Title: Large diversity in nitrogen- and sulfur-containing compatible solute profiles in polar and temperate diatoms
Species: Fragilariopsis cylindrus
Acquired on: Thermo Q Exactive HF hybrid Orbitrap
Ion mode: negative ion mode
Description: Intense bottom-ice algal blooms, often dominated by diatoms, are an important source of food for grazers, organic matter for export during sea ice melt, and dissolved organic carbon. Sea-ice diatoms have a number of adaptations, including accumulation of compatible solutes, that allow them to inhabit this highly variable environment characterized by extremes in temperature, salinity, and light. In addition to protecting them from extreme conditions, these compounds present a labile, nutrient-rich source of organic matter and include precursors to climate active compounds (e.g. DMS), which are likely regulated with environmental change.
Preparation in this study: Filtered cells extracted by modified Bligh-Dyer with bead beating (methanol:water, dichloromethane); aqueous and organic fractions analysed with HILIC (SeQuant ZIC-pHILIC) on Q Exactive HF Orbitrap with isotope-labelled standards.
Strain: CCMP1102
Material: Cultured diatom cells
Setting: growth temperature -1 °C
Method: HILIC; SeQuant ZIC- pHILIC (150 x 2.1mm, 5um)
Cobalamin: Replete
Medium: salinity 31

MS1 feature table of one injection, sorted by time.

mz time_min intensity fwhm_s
89.023 20.87 1.6e5 7
61.998 20.88 2.1e5 8
166.054 20.88 1.4e5 23
60.869 20.90 7.2e5 6
61.115 20.90 7.1e5 13
61.001 20.90 5.3e5 4
172.957 20.91 1.3e5 16
158.934 20.93 2.4e5 46
71.013 20.93 1.7e5 8
115.075 20.96 1.8e5 45
148.961 20.96 1.2e5 10
87.044 20.98 1.6e5 16
264.899 20.98 1.4e5 5
177.041 20.98 1.3e5 5
204.913 20.98 1.1e5 18
301.805 20.98 8.0e4 6
67.029 20.99 3.1e5 20
191.057 20.99 2.5e5 7
104.024 20.99 2.0e5 5
160.062 20.99 1.5e5 11
135.030 20.99 1.4e5 9
132.020 20.99 1.2e5 9
154.061 20.99 1.1e5 7
61.003 21.01 4.8e5 15
69.008 21.01 3.0e5 6
73.028 21.03 1.9e5 21
232.896 21.03 1.2e5 7
141.001 21.03 1.1e5 15
142.040 21.03 9.7e4 10
105.935 21.04 8.3e4 8
190.918 21.06 1.7e5 90
60.967 21.07 2.7e5 34
296.883 21.09 1.8e5 63
145.097 21.09 1.5e5 19
74.993 21.09 1.3e5 29
246.930 21.09 9.6e4 9
118.941 21.11 3.7e5 134
60.957 21.11 3.1e5 54
255.901 21.11 1.8e5 20
164.939 21.11 1.5e5 21
80.964 21.12 7.4e5 58
158.008 21.12 3.9e5 54
61.027 21.12 3.3e5 12
256.891 21.12 2.8e5 64
87.044 21.12 1.1e5 9
157.015 21.14 5.6e5 191
226.054 21.15 2.7e5 35
60.947 21.17 4.0e5 59
112.985 21.17 1.6e5 17
107.043 21.19 7.5e5 12
189.078 21.19 7.0e5 7
160.051 21.19 6.9e5 4
147.067 21.19 6.2e5 13
186.078 21.19 6.1e5 4
93.008 21.19 5.9e5 13
202.073 21.19 5.3e5 4
187.062 21.19 5.3e5 13
133.040 21.19 5.0e5 5
144.056 21.19 4.7e5 13
111.019 21.19 4.3e5 5
216.089 21.19 4.0e5 10
173.046 21.19 3.9e5 14
191.057 21.19 3.1e5 15
94.029 21.19 2.8e5 6
184.062 21.19 2.5e5 13
119.060 21.19 2.5e5 24
230.105 21.19 2.0e5 24
176.046 21.19 2.0e5 13
232.084 21.19 1.8e5 16
204.089 21.19 1.4e5 24
176.057 21.19 1.3e5 8
241.084 21.19 1.3e5 7
153.030 21.19 1.0e5 13
65.997 21.20 7.2e5 4
82.040 21.20 7.1e5 4
125.035 21.20 6.5e5 5
149.046 21.20 5.9e5 4
67.029 21.20 4.9e5 5
69.008 21.20 3.4e5 8
198.078 21.20 3.0e5 24
76.003 21.20 2.7e5 10
161.083 21.20 2.1e5 33
191.019 21.20 1.5e5 39
141.066 21.20 1.4e5 9
308.883 21.22 1.2e5 17
60.869 21.23 5.9e5 22
61.017 21.23 2.5e5 13
166.957 21.23 1.3e5 35
222.915 21.25 7.2e5 82
133.059 21.25 2.6e5 13
238.889 21.25 1.4e5 10
213.088 21.25 1.3e5 10
91.021 21.28 1.5e5 42
188.057 21.30 2.1e5 12
262.908 21.31 4.1e5 74
122.967 21.31 3.1e5 51
328.880 21.31 2.8e5 18
322.863 21.31 1.6e5 10
228.089 21.33 2.5e5 15
158.046 21.33 2.0e5 12
154.061 21.33 1.9e5 13
179.057 21.33 1.9e5 44
227.499 21.33 1.8e5 9
149.035 21.33 1.5e5 10
211.073 21.33 1.2e5 6
101.035 21.33 1.1e5 7
95.060 21.33 1.1e5 8
94.003 21.35 1.9e5 8
294.904 21.35 1.5e5 44
171.011 21.35 1.3e5 23
114.935 21.35 1.3e5 21
178.934 21.36 1.1e5 7
64.000 21.38 1.5e5 9
107.037 21.38 1.4e5 12
166.054 21.38 1.2e5 27
334.897 21.38 1.0e5 5
60.869 21.39 6.3e5 7
235.904 21.39 2.2e5 34
255.901 21.39 2.2e5 19
244.906 21.39 1.6e5 36
188.939 21.41 3.1e5 11
224.906 21.41 1.9e5 73
278.881 21.41 1.1e5 19
129.091 21.41 1.0e5 11
60.979 21.42 3.5e5 18
61.027 21.44 2.9e5 22
100.985 21.46 3.9e5 68
129.055 21.46 8.9e4 7
98.955 21.46 8.6e4 9
162.959 21.47 5.5e5 70
143.107 21.47 1.9e5 42
86.024 21.49 7.1e5 24
227.496 21.49 2.2e5 8
196.935 21.49 2.0e5 73
213.074 21.49 2.0e5 9
214.081 21.49 1.8e5 8
160.062 21.49 1.7e5 6
204.089 21.49 1.6e5 7
171.067 21.50 7.5e5 7
162.067 21.50 5.8e5 6
187.062 21.50 5.5e5 5
138.066 21.50 5.1e5 6
177.078 21.50 4.5e5 6
61.004 21.50 4.2e5 12
190.073 21.50 4.0e5 7
216.089 21.50 3.7e5 8
201.078 21.50 2.9e5 24
164.082 21.50 2.3e5 8
134.071 21.50 2.3e5 5
184.062 21.50 2.1e5 5
203.093 21.50 2.1e5 8
156.056 21.50 1.9e5 26
119.060 21.50 1.8e5 8
200.094 21.50 1.8e5 7
165.077 21.50 1.8e5 33
94.992 21.50 1.6e5 42
101.060 21.50 1.5e5 11
241.084 21.50 1.5e5 7
164.939 21.50 1.1e5 7
